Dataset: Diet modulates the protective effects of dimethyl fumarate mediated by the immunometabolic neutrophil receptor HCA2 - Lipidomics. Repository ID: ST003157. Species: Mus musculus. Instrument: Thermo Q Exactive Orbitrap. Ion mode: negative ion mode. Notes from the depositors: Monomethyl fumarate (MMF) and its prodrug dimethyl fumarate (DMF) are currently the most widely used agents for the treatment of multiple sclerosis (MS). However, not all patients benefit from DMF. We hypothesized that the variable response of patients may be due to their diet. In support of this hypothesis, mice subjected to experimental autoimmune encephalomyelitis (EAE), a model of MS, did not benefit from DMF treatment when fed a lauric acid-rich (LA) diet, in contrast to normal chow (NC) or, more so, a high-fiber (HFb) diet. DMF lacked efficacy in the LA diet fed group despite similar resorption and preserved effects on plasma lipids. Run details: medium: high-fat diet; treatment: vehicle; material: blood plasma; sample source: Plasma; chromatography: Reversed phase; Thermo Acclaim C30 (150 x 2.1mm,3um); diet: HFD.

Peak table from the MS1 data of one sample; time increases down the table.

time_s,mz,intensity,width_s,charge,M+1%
334,427.323,5.6e4,9,1,28
336,499.380,5.8e4,40,-,-
336,461.365,4.0e4,9,-,-
340,741.383,2.3e5,9,1,48
340,923.508,2.2e5,13,1,57
340,945.346,1.2e5,11,1,43
340,1013.333,1.2e5,11,-,-
340,690.386,9.6e4,9,1,59
340,1081.322,7.3e4,6,1,47
340,1149.308,6.3e4,6,-,-
340,799.342,4.6e4,9,-,-
340,833.275,4.2e4,7,-,-
342,809.370,2.5e5,11,1,40
342,877.358,2.4e5,11,1,42
342,561.324,1.7e5,11,1,32
342,762.537,1.4e5,14,1,38
342,717.421,9.1e4,6,-,-
342,945.490,7.2e4,15,-,-
342,578.315,5.1e4,9,-,-
342,605.354,5.0e4,6,-,-
342,862.583,4.7e4,21,1,43
342,867.329,4.6e4,6,-,-
342,792.863,3.9e4,38,-,-
343,691.505,2.4e5,12,1,51
343,1076.458,2.4e5,9,1,42
343,631.483,2.2e5,10,1,34
343,821.498,1.5e5,9,-,-
343,818.558,1.2e5,14,1,45
343,1144.446,9.8e4,9,-,-
343,848.534,8.1e4,9,-,-
343,759.492,5.2e4,12,-,-
346,872.496,4.3e5,11,1,38
346,940.483,3.6e5,12,1,55
346,1008.471,2.6e5,11,1,63
346,803.533,8.3e4,9,-,-
346,459.328,7.6e4,29,1,34
346,670.903,6.6e4,108,-,-
346,496.950,5.7e4,45,-,-
346,860.568,5.4e4,14,-,-
346,866.556,4.0e4,19,-,-
346,497.139,3.7e4,20,-,-
348,343.995,7.0e5,12,1,11
348,673.412,5.7e5,8,1,40
348,666.455,4.2e5,6,1,52
348,293.176,3.3e5,11,1,17
348,588.899,2.9e5,15,1,11
348,589.518,2.6e5,8,1,39
348,861.468,2.2e5,8,1,48
348,361.164,2.2e5,14,1,18
348,575.470,2.1e5,52,1,35
348,1235.709,2.0e5,6,1,76
348,523.377,2.0e5,15,-,-
348,827.166,2.0e5,8,-,-
348,465.341,2.0e5,9,1,28
348,793.482,1.9e5,8,1,59
348,452.923,1.9e5,11,-,-
348,1031.748,1.9e5,6,1,41
348,315.042,1.8e5,11,-,-
348,759.178,1.8e5,8,-,-
348,1065.433,1.7e5,8,1,80
348,413.223,1.6e5,8,-,-
348,1303.697,1.6e5,8,-,-
348,381.195,1.5e5,6,-,-
348,1541.963,1.5e5,6,1,59
348,663.382,1.1e5,6,-,-
348,602.915,1.0e5,21,-,-
348,1371.685,1.0e5,8,-,-
348,510.882,1.0e5,11,-,-
348,1168.726,9.9e4,8,-,-
348,487.227,9.8e4,10,-,-
348,842.557,9.8e4,17,1,43
348,1079.450,9.6e4,6,-,-
348,855.452,9.1e4,8,-,-
348,1133.419,8.7e4,8,1,76
348,786.416,7.8e4,14,-,-
348,578.870,7.7e4,20,-,-
348,796.552,6.5e4,23,-,-
348,1780.227,6.4e4,8,-,-
348,895.154,6.1e4,10,-,-
348,1109.694,5.8e4,6,-,-
348,342.000,5.8e4,14,-,-
348,844.571,5.7e4,14,-,-
348,577.486,5.7e4,40,-,-
348,340.203,5.6e4,6,-,-
348,384.936,5.5e4,14,-,-
348,316.948,5.2e4,17,-,-
348,816.542,4.5e4,23,-,-
348,1465.967,4.4e4,19,-,-
348,1059.415,4.4e4,6,-,-
348,964.764,4.2e4,8,-,-
348,659.353,4.1e4,14,-,-
348,311.202,3.8e4,17,-,-
351,409.312,6.6e5,10,1,28
351,283.264,3.8e5,8,1,19
351,520.911,3.1e5,12,-,-
351,351.252,2.5e5,8,-,-
351,1342.750,2.5e5,7,1,61
351,325.185,2.5e5,11,-,-
351,717.521,2.3e5,11,1,28
351,997.444,2.2e5,8,1,67
351,929.457,2.1e5,8,1,64
351,590.420,2.0e5,15,1,32
351,503.413,1.9e5,31,1,45
351,311.169,1.8e5,11,-,-
351,691.190,1.7e5,8,-,-
351,441.089,1.6e5,12,1,44
351,368.242,1.6e5,8,-,-
351,534.927,1.5e5,12,-,-
351,725.494,1.4e5,8,-,-
351,339.200,1.4e5,11,-,-
351,657.501,1.1e5,11,-,-
351,555.215,1.1e5,8,-,-
351,378.154,1.0e5,12,-,-
351,1099.736,9.2e4,8,1,106
351,905.522,8.2e4,15,-,-
351,991.426,7.9e4,8,-,-
351,525.394,7.6e4,30,1,51
351,470.198,7.0e4,8,-,-
351,265.148,6.6e4,11,-,-
351,353.201,6.4e4,14,-,-
351,547.958,6.1e4,16,-,-
351,597.452,5.9e4,51,1,59
351,785.509,5.9e4,7,-,-
351,466.939,5.8e4,12,-,-
351,615.946,5.5e4,15,-,-
351,592.369,5.5e4,8,-,-
351,309.174,5.3e4,14,-,-
351,479.357,5.2e4,6,-,-
351,841.181,5.0e4,8,-,-
351,727.341,5.0e4,15,-,-
351,591.365,5.0e4,11,-,-
351,854.404,4.7e4,16,-,-
351,297.153,4.6e4,12,-,-
351,473.283,4.2e4,14,-,-
351,429.152,3.9e4,20,-,-
352,650.441,2.5e5,11,1,42
352,590.447,1.3e5,10,-,-
352,881.521,9.4e4,11,1,42
352,474.192,8.3e4,8,-,-
352,564.938,6.3e4,68,-,-
352,780.548,5.2e4,6,-,-
352,451.380,4.3e4,21,-,-
354,632.926,5.1e4,110,-,-
356,624.427,6.0e5,13,1,36
356,564.405,5.1e5,13,1,32
356,971.628,1.1e5,9,1,56
356,692.415,9.9e4,13,1,35
356,760.403,8.2e4,11,1,39
356,828.391,7.1e4,9,1,38
356,896.378,6.2e4,17,-,-
356,964.366,5.8e4,13,1,45
356,1032.353,4.8e4,13,-,-
357,969.614,7.8e4,7,1,62
362,847.598,3.8e4,9,1,55
363,1368.768,1.2e5,13,1,84
365,655.424,2.8e5,9,1,39
365,490.359,8.0e4,9,1,29
365,1253.776,6.3e4,9,1,91
365,595.437,6.0e4,13,1,39
365,1243.747,5.8e4,9,1,68
365,536.390,5.6e4,13,1,34
365,1205.756,3.8e4,12,1,75
366,640.370,6.3e5,11,1,43
366,573.455,1.9e5,11,1,43
366,560.437,9.6e4,11,1,36
366,866.559,4.7e4,18,1,45
366,461.365,4.4e4,9,1,31
366,1270.766,4.2e4,11,1,75
368,842.559,1.6e5,13,1,44
368,590.448,1.2e5,9,1,29
369,841.505,4.9e4,15,1,45
371,780.549,1.8e5,10,1,47
371,746.501,9.1e4,13,1,41
375,705.521,9.6e4,11,1,44
375,645.500,5.2e4,11,1,46
377,604.464,3.3e5,11,1,37
378,762.511,1.4e5,12,1,49
378,1135.711,7.5e4,13,1,80
378,868.574,5.9e4,17,-,-
378,818.558,5.1e4,25,-,-
381,750.538,7.9e4,9,1,42
381,704.534,5.2e4,9,-,-
381,769.553,4.6e4,12,1,52
383,1534.851,9.5e4,11,1,74
383,1117.702,6.6e4,11,1,73
384,1119.717,4.8e5,11,1,71
384,1234.745,7.2e4,9,1,91
384,1182.714,5.2e4,9,1,66
384,911.463,4.9e4,11,2,98
384,1155.695,3.8e4,9,1,72
386,1356.767,3.3e5,9,1,66
386,817.506,1.8e5,14,1,47
386,1470.813,1.5e5,9,1,89
386,1133.697,8.8e4,10,1,79
386,637.434,8.1e4,10,-,-
386,1424.754,6.8e4,10,1,73
386,903.467,5.4e4,10,2,104
386,1492.742,3.7e4,9,1,62
387,735.532,1.3e5,10,1,39
387,616.463,9.2e4,10,1,35
387,675.510,5.5e4,12,1,45
387,782.500,4.0e4,12,1,41
389,738.510,1.3e5,11,1,40
389,854.501,1.1e5,10,-,-
389,925.525,8.3e4,25,1,59
389,829.490,6.4e4,10,-,-
389,553.426,5.0e4,39,-,-
389,646.858,4.6e4,123,-,-
389,1269.735,3.8e4,7,1,62
390,531.444,1.1e5,22,-,-
390,1388.793,9.7e4,9,1,69
390,642.440,6.7e4,9,1,42
390,567.337,4.6e4,9,1,39
394,656.887,1.1e5,119,-,-
394,857.519,7.1e4,17,1,56
394,843.561,6.4e4,19,-,-
394,738.891,4.3e4,107,-,-
394,636.463,4.2e4,14,1,33
396,805.490,5.9e4,10,1,55
397,793.505,2.5e5,16,1,49
397,638.442,1.2e5,12,1,41
397,861.493,4.4e4,18,1,51
398,761.547,3.7e5,12,1,40
398,701.526,1.3e5,10,1,40
398,474.363,1.1e5,9,1,31
398,905.522,1.0e5,10,1,60
398,578.420,9.6e4,12,-,-
398,829.535,7.4e4,12,1,47
398,897.523,5.4e4,10,1,45
398,965.511,4.4e4,12,1,50
400,872.548,1.2e5,15,1,60
400,520.378,5.9e4,9,1,24
402,618.479,4.2e5,11,1,40
403,1305.756,1.5e5,10,1,66
403,846.531,8.3e4,18,1,54
403,610.447,5.5e4,15,1,32
403,1259.750,5.5e4,8,1,74
403,550.426,5.5e4,13,1,41
403,1373.742,5.1e4,8,1,62
405,1444.798,1.1e5,10,1,97
405,901.547,6.6e4,15,1,61
406,529.427,3.2e5,19,1,38
406,551.409,1.4e5,18,1,38
406,773.519,4.1e4,20,-,-
406,922.563,3.9e4,10,1,53
407,830.500,2.8e5,12,-,-
407,852.482,7.2e4,12,1,46
407,792.863,4.5e4,63,-,-
407,988.457,3.9e4,9,1,49
409,831.504,2.5e5,16,1,43
409,920.469,5.9e4,10,1,46
410,769.504,1.9e5,20,1,49
410,1458.812,7.5e4,11,1,84
412,815.630,9.5e4,11,1,50
412,522.393,9.1e4,11,1,37
412,846.588,5.3e4,24,-,-
412,1719.915,4.4e4,10,1,65
412,621.437,3.8e4,10,-,-
412,837.491,3.8e4,22,1,40
413,1331.422,6.4e4,10,1,53
413,847.594,5.5e4,11,1,36
413,868.515,5.3e4,10,-,-
413,940.487,4.2e4,8,-,-
413,1399.407,4.2e4,8,-,-
413,709.506,4.1e4,10,-,-
413,1185.419,3.9e4,8,-,-
413,732.462,3.8e4,10,1,57
415,787.523,5.2e5,12,1,67
415,855.510,4.2e5,12,1,44
415,923.498,3.2e5,12,1,45
415,816.541,2.3e5,15,1,45
415,1059.473,2.0e5,12,1,55
415,843.520,1.5e5,15,-,-
415,1263.433,1.0e5,8,1,47
415,981.455,6.7e4,10,-,-
415,686.522,6.4e4,7,-,-
415,1532.831,6.0e4,10,1,60
415,1073.488,5.2e4,10,-,-
415,866.556,5.0e4,20,-,-
415,1141.473,4.7e4,8,-,-
415,1035.514,4.5e4,7,-,-
415,937.514,4.1e4,10,-,-
415,1005.501,4.1e4,8,-,-
415,845.526,4.0e4,13,-,-
415,732.527,3.9e4,9,-,-
417,991.486,2.8e5,12,1,43
417,446.377,1.9e5,12,1,34
417,1127.459,1.7e5,10,1,35
417,1195.447,1.3e5,10,1,47
417,604.462,9.8e4,15,1,52
417,958.506,8.8e4,17,1,56
417,1094.482,6.6e4,15,-,-
417,1049.443,6.0e4,12,-,-
417,913.469,5.8e4,12,1,48
417,1475.836,5.7e4,8,-,-
417,1162.470,5.6e4,19,-,-
417,818.499,5.3e4,12,-,-
417,1117.430,4.7e4,10,-,-
417,1209.462,4.4e4,9,-,-
417,777.494,3.9e4,10,-,-
419,1472.828,4.0e5,11,1,74
419,832.539,2.2e5,9,1,45
419,1516.837,2.2e5,11,1,97
419,762.508,1.3e5,15,1,36
419,890.518,1.3e5,15,1,54
419,1289.759,9.0e4,11,-,-
419,900.528,8.3e4,8,-,-
419,1026.494,8.2e4,19,-,-
419,1036.505,6.1e4,8,-,-
419,845.482,5.8e4,10,-,-
421,806.498,1.6e5,14,1,50
421,718.547,8.6e4,10,-,-
423,1189.756,5.3e5,12,1,83
423,1254.766,4.3e5,10,1,77
423,1574.740,3.4e5,11,1,79
423,1227.747,2.9e5,10,1,83
423,1352.756,2.1e5,11,-,-
423,652.456,2.1e5,12,-,-
423,838.541,1.9e5,11,1,52
423,925.506,1.9e5,11,1,68
423,722.498,1.8e5,14,1,30
423,789.528,1.6e5,27,1,45
423,1355.673,1.4e5,13,-,-
423,1351.754,1.4e5,9,-,-
423,993.494,1.4e5,11,1,60
423,1237.775,1.3e5,9,1,95
423,1485.955,1.3e5,11,1,96
423,1170.511,1.2e5,11,-,-
423,961.605,1.2e5,11,-,-
423,1053.511,1.2e5,19,-,-
423,1305.762,1.2e5,11,1,90
423,1642.730,1.2e5,11,-,-
423,592.434,1.1e5,12,-,-
423,1281.802,1.1e5,13,-,-
423,1353.674,1.1e5,9,-,-
423,1371.280,1.0e5,8,-,-
423,1061.480,9.1e4,12,-,-
423,1238.496,9.0e4,13,1,90
423,625.414,8.0e4,9,-,-
423,1521.776,7.4e4,11,-,-
423,662.476,6.9e4,14,-,-
423,1129.466,6.1e4,12,-,-
423,740.516,5.6e4,16,-,-
423,527.408,4.6e4,12,-,-
423,780.518,4.3e4,9,-,-
423,1043.481,4.1e4,14,-,-
424,966.548,4.9e5,13,1,53
424,1034.536,3.4e5,11,1,44
424,984.520,2.5e5,21,1,72
424,1102.523,2.1e5,13,1,47
424,817.534,1.3e5,9,-,-
424,1354.782,1.2e5,9,1,74
424,1120.495,1.2e5,21,1,77
424,505.426,1.0e5,11,-,-
424,872.545,9.8e4,14,1,55
424,1188.483,9.2e4,21,1,64
424,616.462,4.6e4,20,-,-
427,749.545,6.3e5,13,1,46
427,916.533,3.8e5,21,1,49
427,618.477,2.4e5,11,-,-
427,1514.088,2.3e5,10,1,86
427,689.523,2.3e5,13,1,39
427,2072.323,1.4e5,9,-,-
427,963.527,1.3e5,12,1,36
427,925.552,7.5e4,11,-,-
427,532.445,6.6e4,32,-,-
427,1167.490,6.2e4,19,-,-
427,885.521,5.9e4,11,-,-
427,787.560,5.1e4,18,-,-
427,1256.469,5.1e4,21,-,-
427,1365.974,4.5e4,31,-,-
429,1017.501,6.5e5,15,1,55
429,1085.488,5.0e5,13,1,49
429,1153.476,3.0e5,15,1,48
429,918.546,2.1e5,15,1,46
429,842.555,1.9e5,17,1,49
429,1446.102,1.8e5,10,-,-
429,1221.461,1.6e5,17,1,58
429,819.518,1.6e5,20,-,-
429,1650.065,1.4e5,10,-,-
429,1052.507,1.4e5,26,-,-
429,1007.471,1.4e5,19,1,40
429,735.521,1.4e5,11,1,45
429,1583.078,1.4e5,10,-,-
429,871.497,1.3e5,15,1,40
429,1289.451,1.3e5,17,1,60
429,895.541,1.2e5,11,-,-
429,803.509,1.1e5,13,1,56
429,789.576,1.1e5,12,-,-
429,759.568,1.1e5,15,-,-
429,1718.052,1.0e5,8,-,-
429,762.540,9.0e4,15,-,-
429,1031.515,8.9e4,13,-,-
429,1075.457,8.7e4,17,1,46
429,1786.037,7.6e4,11,1,98
429,1099.503,7.1e4,24,1,76
429,993.539,6.8e4,11,-,-
429,688.493,6.5e4,13,-,-
429,686.479,6.3e4,13,-,-
429,763.561,6.1e4,25,-,-
